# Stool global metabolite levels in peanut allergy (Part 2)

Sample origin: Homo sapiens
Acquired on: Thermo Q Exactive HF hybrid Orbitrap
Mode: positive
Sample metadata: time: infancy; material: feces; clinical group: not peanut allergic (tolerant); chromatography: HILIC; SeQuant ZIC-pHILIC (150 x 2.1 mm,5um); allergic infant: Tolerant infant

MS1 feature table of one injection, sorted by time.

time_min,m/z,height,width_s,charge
16.13,309.167,1.4e5,56,-
16.15,104.071,5.7e5,69,-
16.15,200.140,4.5e5,19,1
16.15,153.103,1.9e5,17,-
16.17,143.118,1.6e5,22,-
16.23,102.092,1.5e5,30,-
16.28,122.072,2.6e5,13,-
16.28,177.087,1.3e5,21,-
16.30,234.078,3.3e5,23,1
16.30,213.098,1.3e5,41,-
16.30,164.067,1.2e5,28,-
16.32,171.113,2.3e5,57,-
16.32,266.116,1.3e5,42,-
16.32,180.160,1.3e5,59,-
16.32,166.144,1.2e5,40,-
16.36,236.184,6.2e5,46,1
16.36,203.202,1.1e5,9,1
16.38,122.072,3.3e5,17,-
16.38,171.150,2.2e5,52,-
16.38,116.071,1.1e5,25,-
16.38,162.077,9.7e4,45,-
16.41,86.097,2.0e5,10,-
16.45,105.043,1.1e5,50,-
16.51,122.082,4.1e5,31,-
16.51,129.103,1.5e5,12,-
16.51,272.170,1.2e5,22,1
16.53,137.984,5.4e5,117,-
16.53,223.145,1.4e5,31,1
16.53,203.955,1.3e5,40,-
16.53,203.203,1.1e5,21,-
16.56,202.922,2.9e5,50,-
16.56,162.930,1.7e5,51,-
16.56,223.143,1.2e5,31,1
16.56,272.173,1.0e5,26,1
16.58,180.087,1.3e5,28,-
16.64,159.113,2.5e5,27,-
16.67,132.102,4.3e5,280,1
16.69,86.097,1.9e5,17,-
16.69,88.076,1.7e5,46,-
16.69,129.103,1.5e5,17,-
16.73,146.981,2.9e5,126,-
16.73,168.946,2.5e5,59,-
16.73,180.087,1.5e5,15,-
16.73,166.144,1.1e5,9,-
16.75,121.041,1.7e5,9,-
16.75,138.120,1.6e5,20,-
16.75,121.089,1.4e5,13,-
16.75,123.041,1.3e5,50,-
16.75,141.102,1.0e5,23,-
16.84,138.062,1.8e5,12,-
16.84,140.021,9.9e4,47,-
16.88,117.103,2.3e5,24,-
16.88,138.063,2.0e5,17,-
16.88,138.122,1.7e5,12,1
16.88,121.090,1.6e5,12,1
16.92,147.113,3.6e5,23,1
16.92,118.066,3.3e5,38,1
16.94,91.055,2.2e5,34,1
16.94,96.958,1.1e5,74,-
16.97,180.087,1.3e5,35,-
16.99,151.593,1.7e5,6,-
17.03,153.102,4.7e5,19,-
17.03,168.946,2.5e5,26,-
17.03,96.958,1.3e5,20,-
17.05,151.659,2.2e5,14,2
17.07,182.103,3.5e5,30,-
17.07,213.122,1.4e5,30,1
17.09,103.055,3.8e5,44,-
17.09,138.062,2.2e5,9,-
17.09,131.118,2.0e5,48,-
17.09,121.041,1.9e5,19,-
17.09,268.164,1.8e5,19,1
17.09,164.067,1.1e5,26,-
17.11,164.128,5.1e5,20,1
17.11,123.041,1.6e5,19,1
17.11,189.112,1.5e5,9,-
17.11,268.167,1.2e5,24,1
17.13,151.660,2.1e5,7,-
17.13,162.929,1.9e5,34,-
17.13,189.206,1.8e5,6,-
17.15,84.081,1.1e5,11,-
17.17,202.922,2.2e5,25,-
17.17,86.097,1.1e5,11,-
17.17,150.055,1.0e5,29,-
17.19,144.618,6.1e5,17,-
17.19,121.089,1.7e5,12,-
17.19,169.098,1.6e5,77,-
17.19,213.124,1.5e5,28,-
17.19,121.042,1.3e5,14,-
17.19,166.144,1.2e5,53,-
17.19,90.056,9.9e4,137,-
17.21,138.063,1.6e5,7,-
17.21,151.593,1.4e5,10,-
17.21,180.160,1.2e5,26,-
17.26,102.092,3.8e5,26,-
17.26,189.207,2.8e5,11,1
17.26,202.922,2.6e5,10,-
17.26,138.121,1.6e5,22,-
17.26,115.087,1.1e5,6,-
17.28,189.112,2.4e5,12,1
17.28,203.956,1.3e5,52,-
17.30,190.158,2.2e5,16,-
17.30,84.081,1.9e5,14,-
17.32,209.129,5.6e5,17,1
17.32,239.139,5.4e5,14,1
17.32,130.087,5.2e5,21,-
17.32,169.098,1.4e5,20,-
17.32,233.151,1.1e5,21,-
17.32,91.055,9.8e4,17,-
17.34,185.090,1.4e5,17,-
17.34,70.066,9.9e4,6,-
17.36,189.206,2.6e5,14,-
17.36,162.930,1.6e5,14,-
17.36,180.160,1.4e5,10,-
17.36,186.124,1.0e5,14,-
17.38,96.958,1.1e5,12,-
17.42,88.076,1.2e5,14,-
17.44,133.069,1.6e5,13,-
17.48,70.066,3.6e5,8,-
17.48,133.124,1.8e5,5,-
17.51,224.138,2.1e5,12,1
17.51,213.099,1.4e5,87,-
17.55,177.061,5.6e5,20,-
17.55,139.087,1.1e5,33,-
17.55,144.139,1.0e5,34,-
17.57,224.140,2.1e5,17,1
17.59,357.223,3.6e5,21,1
17.59,134.095,2.0e5,20,-
17.59,289.149,1.1e5,44,-
17.62,70.066,5.1e5,8,1
17.62,357.226,3.5e5,14,1
17.62,133.125,2.0e5,14,3
17.62,180.160,1.3e5,14,-
17.64,171.113,1.6e5,40,-
17.64,213.099,1.2e5,32,1
17.68,191.139,4.4e5,13,-
17.70,133.125,2.1e5,8,1
17.72,86.061,4.3e5,25,-
17.72,169.098,1.1e5,22,-
17.76,133.070,1.5e5,9,1
17.78,103.087,5.2e5,22,-
17.81,133.070,1.3e5,5,-
18.02,169.098,1.4e5,26,-
18.02,114.056,1.1e5,39,-
18.07,234.078,1.4e5,59,-
18.07,213.099,1.3e5,17,-
18.07,216.135,1.2e5,19,-
18.09,173.140,4.0e5,23,-
18.09,219.134,1.1e5,21,-
18.15,216.135,1.0e5,10,-
18.18,90.092,5.4e5,34,-
18.18,164.067,9.9e4,49,-
18.35,213.099,1.2e5,30,1
18.39,180.160,1.6e5,77,-
18.45,104.071,5.5e5,213,-
18.45,320.165,2.3e5,12,-
18.48,234.078,1.5e5,34,-
18.50,203.956,1.5e5,40,-
18.52,320.166,1.9e5,7,-
18.52,203.956,1.7e5,46,-
18.54,171.113,2.0e5,69,-
18.56,136.950,1.1e5,52,-
18.74,246.182,1.9e5,14,-
18.74,96.958,1.5e5,74,-
18.74,73.066,1.1e5,152,-
18.80,168.946,3.3e5,62,-
18.80,213.099,1.1e5,26,-
18.82,202.922,4.4e5,61,-
18.82,76.076,2.7e5,38,-
18.82,103.124,2.2e5,40,-
18.87,162.929,2.5e5,66,-
18.89,95.061,1.7e5,37,-
18.89,123.041,1.2e5,105,-
18.89,136.950,9.8e4,20,-
18.98,146.981,3.1e5,114,-
18.98,260.171,9.7e4,22,1
19.02,256.100,1.2e5,33,1
19.18,167.082,3.6e5,25,-
19.18,234.077,3.1e5,23,1
19.20,234.078,3.4e5,23,1
19.20,214.090,1.1e5,36,-
19.22,229.148,9.8e4,29,-
19.27,147.081,2.1e5,8,1
19.29,148.110,1.8e5,22,-
19.31,213.099,2.6e5,21,1
19.31,129.103,1.3e5,19,-
19.31,214.092,1.3e5,42,-
19.33,358.199,3.0e5,23,1
19.33,358.202,2.7e5,23,1
19.35,231.070,1.1e5,31,-
19.37,147.144,1.0e5,14,1
19.41,147.082,9.9e4,9,-
19.43,98.061,3.7e5,27,-
19.43,285.166,1.6e5,25,1
19.46,285.168,1.5e5,28,1
19.50,213.099,2.1e5,18,-
19.50,319.151,1.2e5,24,1
19.52,234.078,3.0e5,17,1
19.60,102.092,2.8e5,27,-
19.60,99.092,1.6e5,28,-
